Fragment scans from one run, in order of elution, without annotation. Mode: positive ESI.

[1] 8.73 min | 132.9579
87.0898:13 88.0309:5 89.0019:100 90.1272:2 91.0817:3 97.1087:2 101.0435:43 105.0781:14 115.0007:7

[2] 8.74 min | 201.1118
101.1159:3 111.0786:30 129.0980:97 147.0438:6 153.0514:2 155.0345:9 157.0154:4 165.0528:3 169.0121:7 170.9985:6 173.0972:3 183.0933:100 186.1384:3

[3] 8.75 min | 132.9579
87.0730:16 88.0285:6 88.9845:100 89.9834:3 101.0566:42 105.0955:18 115.0542:5

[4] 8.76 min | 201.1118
101.0875:4 111.0924:28 129.0655:95 147.0573:7 155.0361:8 156.9947:3 165.2110:2 169.0324:6 171.0111:5 173.0717:3 183.0963:100

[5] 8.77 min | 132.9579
89.0067:100 90.0974:3 101.0539:41 115.1094:5

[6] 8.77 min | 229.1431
129.1009:34 141.1198:4 147.0911:43 193.1542:11 197.0833:4 201.1069:2 211.1721:100

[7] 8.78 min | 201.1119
111.0799:26 129.0894:91 147.0459:7 155.0351:9 156.9895:3 165.1006:3 169.0319:6 170.9705:4 173.1714:4 183.1023:100

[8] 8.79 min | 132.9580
86.1149:13 87.0606:13 88.0733:5 88.9887:100 90.0066:4 91.1229:2 97.1132:2 101.0397:44 105.0870:15

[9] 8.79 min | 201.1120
101.1080:4 111.0769:27 129.0599:92 147.0416:6 153.1209:2 155.0309:7 157.0164:4 165.1660:3 169.0566:5 170.9946:4 173.0832:3 183.0533:100 184.0440:3 186.0884:3

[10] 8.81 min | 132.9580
87.0951:15 88.0768:7 89.0072:100 90.0857:3 91.1235:2 101.0289:39 105.0498:14 115.0773:4

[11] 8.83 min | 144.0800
86.0266:3 99.1254:9 99.9421:16 101.0886:23 103.0910:4 110.0824:2 111.0892:6 112.0737:100 113.1269:9 115.1154:8 125.1207:3 126.0988:34 127.1591:37 128.1304:7 129.0925:3

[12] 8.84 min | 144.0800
99.1020:13 100.0467:17 101.0113:25 101.9868:9 109.1505:12 111.1370:13 112.0497:97 114.9966:10 116.1155:27 117.0700:100 126.0457:54 127.1303:87 128.1292:4 129.1136:3

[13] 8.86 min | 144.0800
56.9699:6 58.0828:9 85.0708:3 99.1229:20 100.1167:12 101.0780:14 102.0202:9 102.9926:2 115.0269:13 117.1229:100

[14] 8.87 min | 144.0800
82.0485:7 84.1122:22 85.0826:10 99.1335:33 100.0078:11 102.1087:7 109.0038:4 112.1290:38 112.9875:15 115.1449:7 116.1387:29 117.1288:100 125.9508:5 127.1472:31 128.1720:6 129.0734:6

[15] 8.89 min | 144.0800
71.0739:17 91.1200:10 100.1250:22 114.9450:9 116.1379:96 118.0104:8 123.1216:10 126.1156:72 127.1666:100

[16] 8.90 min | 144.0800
60.0550:6 98.0403:4 99.9345:6 101.1392:16 102.0379:4 102.8780:6 112.1247:41 113.0168:6 126.1109:12 127.0965:100 128.0862:5

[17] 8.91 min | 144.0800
85.0020:14 99.9907:11 101.1161:13 111.0304:5 113.1053:4 114.0654:10 115.0872:6 127.1194:100 128.1472:5

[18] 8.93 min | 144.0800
57.9534:3 84.0803:5 84.9750:3 99.0922:20 99.9469:2 101.0216:14 117.0768:100 126.1618:23 127.0757:54

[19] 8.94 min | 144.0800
72.0596:7 85.1157:3 88.0791:9 97.1062:3 100.0819:8 102.1214:8 103.0136:3 111.0983:6 113.0999:3 115.1000:9 126.1606:32 127.0692:100 127.9889:6

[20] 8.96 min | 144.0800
74.8985:3 84.9334:2 90.0289:3 99.0793:16 99.9261:9 101.0344:7 101.9509:8 111.0989:11 112.1007:58 113.9359:2 116.1021:9 117.0458:20 121.0789:2 127.0890:100 129.9914:2

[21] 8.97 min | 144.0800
99.0755:30 101.0161:16 102.1290:13 103.1430:2 109.1334:7 113.1533:4 115.0662:13 117.1202:18 127.1563:100

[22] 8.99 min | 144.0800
71.0982:4 99.0827:39 101.0046:22 102.1236:10 109.1179:3 112.0910:97 113.0308:9 116.1363:28 126.0913:49 127.0542:100 128.0137:2

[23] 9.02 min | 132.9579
87.0773:18 88.0604:9 89.0154:100 90.0209:4 101.0624:52 105.0722:18 115.0892:4

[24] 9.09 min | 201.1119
101.1040:4 111.1020:27 129.0555:87 147.0490:6 155.0259:5 157.0358:4 165.1418:3 169.0415:7 171.0140:3 173.0804:4 183.1107:100 186.1307:3

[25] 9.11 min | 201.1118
101.1129:3 111.1495:27 129.1348:90 147.0337:6 155.1429:5 157.0871:3 165.1127:2 169.0564:5 183.1214:100 186.1729:3

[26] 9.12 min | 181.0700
121.1446:5 123.0789:8 124.0807:90 125.1544:6 135.0900:67 136.1131:10 137.0773:5 138.1727:3 139.0599:5 149.0522:59 150.0846:4 151.1088:9 153.1464:10 163.0658:100

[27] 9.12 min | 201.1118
111.0770:25 129.0761:85 145.1482:3 147.0795:7 155.0602:5 157.0193:5 165.1962:3 169.0957:7 171.0548:2 173.0995:5 183.0840:100 186.1213:5

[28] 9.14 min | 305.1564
149.0860:6 187.0724:7 190.8687:11 205.0766:16 217.2684:7 219.1717:9 229.2210:8 231.1685:8 233.2174:6 241.2327:7 243.1768:7 245.2577:22 247.1956:11 249.2626:10 259.1499:63 260.2263:15 261.1440:56 262.1575:15 263.1979:13 269.2109:14 273.0472:61 274.0740:12 276.2889:8 277.2344:35 286.2536:16 287.2102:100 288.1610:9 290.2612:6

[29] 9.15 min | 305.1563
139.1478:6 173.1855:6 177.1540:8 203.1958:9 205.1383:17 207.1139:9 217.1604:9 219.1798:6 221.2824:10 223.0274:8 227.0056:10 229.1175:7 233.0529:8 237.2313:6 243.2101:10 245.1599:23 246.2602:7 247.2085:11 249.2585:16 255.2827:7 259.2619:75 262.2896:11 263.2370:8 273.2022:34 277.2354:19 287.2235:100 288.2200:24 289.2619:12

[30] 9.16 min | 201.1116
101.0795:3 111.0959:28 129.0651:81 147.0770:7 155.0947:5 156.9781:4 169.0145:7 171.0554:3 173.0529:5 183.1132:100 185.9991:5

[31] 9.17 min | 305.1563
189.1318:10 195.1847:14 205.1318:16 217.2775:7 221.1812:7 227.2876:17 229.2053:6 241.0483:7 243.2771:6 246.2213:7 247.3130:14 249.1881:11 251.0331:7 255.2548:13 259.2324:72 260.2485:35 261.2410:63 262.2692:10 263.3092:23 269.2554:11 273.2261:67 277.2242:22 278.1153:9 282.0356:9 287.1664:100 288.0905:10 289.8319:6 291.2821:7

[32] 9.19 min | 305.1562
165.1799:9 175.1664:11 195.1206:9 203.1473:12 205.0667:24 209.2246:14 217.1575:17 223.1933:10 230.1837:10 231.2187:14 245.2975:20 246.2174:9 247.2912:12 249.2890:16 259.1571:97 260.2420:34 261.2164:59 262.2522:21 263.2948:19 273.0926:82 275.0574:11 276.1768:14 277.2265:31 286.3398:10 287.1705:100 288.2475:13 289.3139:13 295.8206:10

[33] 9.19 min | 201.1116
111.0783:21 129.0496:83 147.0440:7 154.9709:4 157.0952:3 159.1377:2 165.0788:3 168.9772:7 171.0084:3 173.0751:4 183.0702:100 186.1029:4

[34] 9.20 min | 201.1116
101.0669:4 111.0979:26 129.0643:88 145.1617:2 147.0910:6 155.0711:5 157.0083:3 159.0653:2 165.0720:2 169.0467:8 171.0037:3 173.1237:3 183.1054:100 184.1393:2 186.1353:3

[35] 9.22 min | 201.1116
101.0769:4 111.0736:26 129.0636:84 147.1004:5 154.9837:6 157.0977:5 165.1086:3 169.0042:8 171.0209:3 173.0524:4 183.0634:100 186.0581:4

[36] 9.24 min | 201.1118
101.0738:4 111.0825:25 129.0691:85 142.1761:3 145.1491:5 147.0631:6 155.0228:5 157.0757:3 159.2053:2 165.1005:2 169.0249:8 170.9447:3 173.0808:4 183.1151:100 186.0793:4

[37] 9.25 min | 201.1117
86.1188:8 101.0783:4 111.0457:24 129.0732:86 142.1684:4 145.1300:10 147.0549:7 155.0084:6 157.0730:3 159.1892:5 165.0692:3 169.0438:8 170.9753:4 173.0841:5 183.0588:100 186.1644:3

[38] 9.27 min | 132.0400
86.1104:67 86.9923:9 88.0759:11 88.9889:100 99.8872:7 101.0773:2 104.0306:5 105.0221:7 114.1260:5

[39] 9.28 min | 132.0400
87.0453:6 88.0372:10 88.9859:100 100.0717:7 104.1306:3 105.0720:7 114.1388:4

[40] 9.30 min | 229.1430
111.0963:7 129.1014:36 135.1784:2 141.0813:3 147.0682:43 183.1161:3 185.0843:3 193.1084:15 196.9974:5 201.0943:4 211.1221:100

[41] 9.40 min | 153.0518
81.1171:5 95.0973:5 111.1232:16 121.0642:100 123.0896:4 125.1228:51 135.0955:86 136.1061:9 139.1405:9

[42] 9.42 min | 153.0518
81.1004:5 83.0794:4 95.0598:3 107.1002:21 110.0832:3 111.0866:17 121.0654:100 123.0154:3 125.0630:42 135.0543:85 135.9940:5 139.1350:7

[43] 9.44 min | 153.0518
81.1088:4 83.0649:4 93.1304:12 95.0830:7 97.1088:6 109.0748:11 110.0797:11 111.0911:17 121.0478:100 123.0317:4 125.0957:47 135.0620:79 135.9951:10 139.1637:9

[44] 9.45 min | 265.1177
136.1625:6 147.1173:10 219.1653:9 220.1766:3 223.1351:3 237.0637:2 247.3099:100

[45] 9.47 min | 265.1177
136.1552:6 147.1409:13 219.1478:11 220.1461:3 223.1682:3 237.0568:3 247.2072:100

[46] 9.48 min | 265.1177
129.1737:25 136.1263:5 147.1157:12 219.1182:9 220.2231:2 223.0678:3 237.1158:4 247.2645:100

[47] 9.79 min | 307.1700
151.1813:5 159.1655:2 163.0266:6 165.2144:5 185.1699:3 187.0958:2 221.2399:2 223.2096:2 235.1960:3 237.2548:5 245.2326:2 247.2921:7 248.1322:13 249.1509:3 257.2129:5 261.1376:7 262.2433:2 263.1333:17 271.3257:4 275.1231:100 277.1813:5 278.2642:2 279.2097:6 288.3000:9 289.2788:31 290.2567:2 292.1826:2 293.0929:3

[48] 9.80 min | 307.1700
151.1247:5 163.1199:5 165.0715:6 177.0937:3 185.1295:4 195.0045:5 219.0899:3 223.1096:3 237.2202:5 239.1830:4 243.1524:3 247.2079:8 248.1032:12 249.2201:3 251.2179:5 257.2348:9 261.1447:8 263.2419:23 271.2332:4 274.1387:3 275.1567:100 277.0828:8 279.2260:7 287.1784:3 288.2097:8 289.2199:35 292.2165:4 293.1316:4

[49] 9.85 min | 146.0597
105.0448:7 114.1090:7 115.0142:7 117.1038:6 118.0834:17 119.1536:2 128.1120:100 129.0903:11

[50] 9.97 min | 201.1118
101.1019:4 111.1130:25 129.0995:85 147.0863:6 155.0850:4 157.0541:3 159.1606:2 165.1103:2 169.0736:7 171.1127:4 172.9925:8 183.1078:100

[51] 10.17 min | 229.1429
83.1031:4 111.1056:7 129.1039:39 141.1551:3 147.0661:40 183.0261:2 185.0679:3 187.1171:4 193.1165:11 197.0760:8 201.1664:2 202.1895:3 211.1163:100 212.1223:2

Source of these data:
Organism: Homo sapiens
Instrument: LTQ Orbitrap Velos (Thermo Scientific)
Study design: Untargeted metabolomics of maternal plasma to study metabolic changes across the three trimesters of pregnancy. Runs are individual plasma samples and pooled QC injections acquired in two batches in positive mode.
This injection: material: maternal plasma
Study: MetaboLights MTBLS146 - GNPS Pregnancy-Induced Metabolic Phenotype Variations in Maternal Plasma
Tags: Homo sapiens
